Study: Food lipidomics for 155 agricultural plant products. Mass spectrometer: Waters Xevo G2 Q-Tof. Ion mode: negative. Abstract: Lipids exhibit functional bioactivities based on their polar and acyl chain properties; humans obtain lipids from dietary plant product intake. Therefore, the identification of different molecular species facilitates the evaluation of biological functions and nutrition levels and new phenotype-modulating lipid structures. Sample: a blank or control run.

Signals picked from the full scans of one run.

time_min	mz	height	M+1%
2.34	176.841	1.1e3	-
2.36	162.838	6.4e2	-
2.38	257.817	4.6e2	-
2.38	261.894	4.9e2	-
2.41	180.839	8.1e2	-
2.42	168.888	7.0e2	-
2.42	221.839	5.2e2	-
2.43	109.040	6.2e2	-
2.44	160.842	6.6e2	-
2.45	162.838	8.2e2	-
2.46	243.898	5.6e2	-
2.46	168.885	4.9e2	-
2.50	141.868	6.1e2	-
2.52	187.859	1.1e3	-
2.52	109.040	6.7e2	-
2.52	214.876	4.9e2	-
2.52	162.839	5.3e2	-
2.53	243.897	4.8e2	-
2.58	257.818	5.1e2	-
2.62	255.823	4.8e2	-
2.64	109.040	7.8e2	-
2.64	221.841	7.2e2	-
2.66	243.899	5.8e2	-
2.67	187.860	9.6e2	-
2.68	197.809	8.1e2	-
2.69	322.708	6.6e2	-
2.69	109.042	5.0e2	-
2.70	199.803	7.9e2	-
2.70	189.857	5.2e2	-
2.74	187.857	7.0e2	-
2.76	255.821	5.5e2	-
2.77	221.842	5.8e2	-
2.78	219.845	1.1e3	-
2.78	160.842	6.4e2	-
2.79	189.857	7.5e2	-
2.79	141.865	4.6e2	-
2.81	221.841	6.4e2	-
2.83	180.839	7.1e2	-
2.83	243.900	6.3e2	-
2.84	257.820	5.2e2	-
2.85	245.888	6.4e2	-
2.89	221.842	7.7e2	-
2.89	322.714	4.6e2	-
2.89	187.860	7.3e2	-
2.93	162.839	7.3e2	-
2.94	243.897	5.2e2	-
2.94	189.858	6.1e2	-
2.96	219.844	1.3e3	-
2.96	160.843	7.0e2	-
2.97	199.801	5.1e2	-
2.98	197.807	1.1e3	-
2.98	176.843	1.1e3	-
2.98	162.837	4.9e2	-
2.99	221.842	6.6e2	-
2.99	255.822	5.6e2	-
3.01	107.026	5.9e2	-
3.01	160.843	4.7e2	-
3.04	162.840	4.9e2	-
3.05	197.804	9.7e2	-
3.08	221.842	8.0e2	-
3.08	180.841	7.1e2	-
3.09	261.893	6.5e2	-
3.11	243.898	4.9e2	-
3.11	189.858	5.1e2	-
3.12	199.804	6.0e2	-
3.14	195.810	1.0e3	-
3.14	109.043	8.0e2	-
3.18	221.840	6.9e2	-
3.19	180.842	8.7e2	-
3.20	195.812	7.6e2	-
3.21	255.821	6.0e2	-
3.21	199.807	5.0e2	-
3.21	199.803	5.2e2	-
3.23	176.843	9.7e2	-
3.24	322.710	5.1e2	-
3.24	243.897	5.1e2	-
3.26	160.841	4.7e2	-
3.26	195.810	8.7e2	-
3.27	180.840	8.5e2	-
3.29	255.824	5.7e2	-
3.30	669.445	4.6e2	-
3.30	176.844	1.4e3	-
3.31	187.863	5.6e2	-
3.32	109.039	9.1e2	-
3.32	221.843	7.7e2	-
3.32	243.895	5.2e2	-
3.33	109.042	7.2e2	-
3.33	160.843	6.0e2	-
3.34	255.826	6.4e2	-
3.35	199.806	7.6e2	-
3.36	283.265	5.0e2	-
3.36	178.842	1.8e3	-
3.37	197.808	1.3e3	-
3.38	257.820	6.0e2	-
3.38	195.811	8.5e2	-
3.40	257.814	5.4e2	-
3.41	162.839	5.9e2	-
3.43	195.811	8.2e2	-
3.43	221.840	7.8e2	-
3.44	162.839	5.2e2	-
3.46	255.820	6.7e2	-
3.46	320.712	5.2e2	-
3.47	221.843	1.1e3	-
3.48	257.819	6.5e2	-
3.49	219.846	1.1e3	-
3.51	195.810	9.4e2	-
3.51	199.803	6.9e2	-
3.52	243.898	4.6e2	-
3.54	255.819	8.2e2	-
3.54	322.709	7.3e2	-
3.59	255.824	7.1e2	-
3.60	197.808	1.3e3	-
3.64	255.820	8.6e2	-
3.64	219.842	7.7e2	-
3.65	221.843	5.4e2	-
3.65	671.463	4.7e2	-
3.67	320.714	6.0e2	-
3.67	199.804	6.8e2	-
3.69	109.040	6.9e2	-
3.69	257.819	5.2e2	-
3.72	257.815	4.7e2	-
3.73	195.808	8.0e2	-
3.74	221.842	6.5e2	-
3.74	243.899	4.8e2	-
3.78	109.041	7.7e2	-
3.79	257.822	5.4e2	-
3.80	819.525	5.3e2	-
3.80	255.822	5.4e2	-
3.82	195.811	7.4e2	-
3.84	219.844	8.3e2	-
3.86	197.806	9.7e2	-
3.87	195.811	8.6e2	-
3.87	221.841	5.5e2	-
3.88	243.898	5.1e2	-
3.88	180.837	6.5e2	-
3.88	255.818	5.2e2	-
3.88	257.818	4.8e2	-
3.88	695.453	6.5e2	-
3.92	219.843	1.0e3	-
3.93	255.824	5.2e2	-
3.93	221.839	6.1e2	-
3.95	195.809	7.1e2	-
3.96	178.840	1.6e3	-
3.98	255.820	5.0e2	-
4.01	219.845	9.0e2	-
4.01	221.841	6.8e2	-
4.01	162.839	5.3e2	-
4.01	243.897	5.1e2	-
4.03	199.804	6.5e2	-
4.03	671.458	5.0e2	-
4.05	180.840	8.4e2	-
4.08	221.842	6.8e2	-
4.08	257.820	5.9e2	-
4.13	257.817	4.9e2	-
4.14	255.820	6.3e2	-
4.16	178.843	1.6e3	-
4.17	671.455	4.6e2	-
4.17	197.807	1.3e3	-
4.17	221.839	6.7e2	-
4.20	195.812	8.6e2	-
4.21	243.898	7.3e2	-
4.22	197.805	1.0e3	-
4.22	109.041	6.8e2	-
4.23	176.843	1.4e3	-
4.23	221.843	6.9e2	-
4.24	320.719	5.8e2	-
4.24	669.462	5.1e2	-
4.25	219.842	6.2e2	-
4.25	109.038	8.5e2	-
4.26	162.837	6.0e2	-
4.27	199.801	5.0e2	-
4.29	219.845	6.7e2	-
4.29	160.843	5.5e2	-
4.29	146.966	4.6e2	-
4.30	178.842	1.6e3	-
4.30	199.807	5.5e2	-
4.30	123.053	5.3e2	-
4.32	180.836	9.4e2	-
4.33	199.805	5.0e2	-
4.34	178.840	1.8e3	-
4.34	197.806	1.1e3	-
4.35	221.842	7.0e2	-
4.35	257.820	5.9e2	-
4.36	219.847	1.0e3	-
4.36	195.807	8.8e2	-
4.37	669.443	4.9e2	-
4.38	320.716	5.1e2	-
4.40	221.838	5.1e2	-
4.42	669.434	5.0e2	-
4.44	195.810	9.0e2	-
4.45	176.840	1.2e3	-
4.45	109.040	9.5e2	-
4.45	197.808	8.1e2	-
4.46	219.842	7.6e2	-
4.46	109.037	6.3e2	-
4.48	197.806	1.2e3	-
4.50	671.465	5.5e2	44
4.50	243.899	4.7e2	-
4.52	160.840	4.8e2	-
4.52	221.843	5.8e2	-
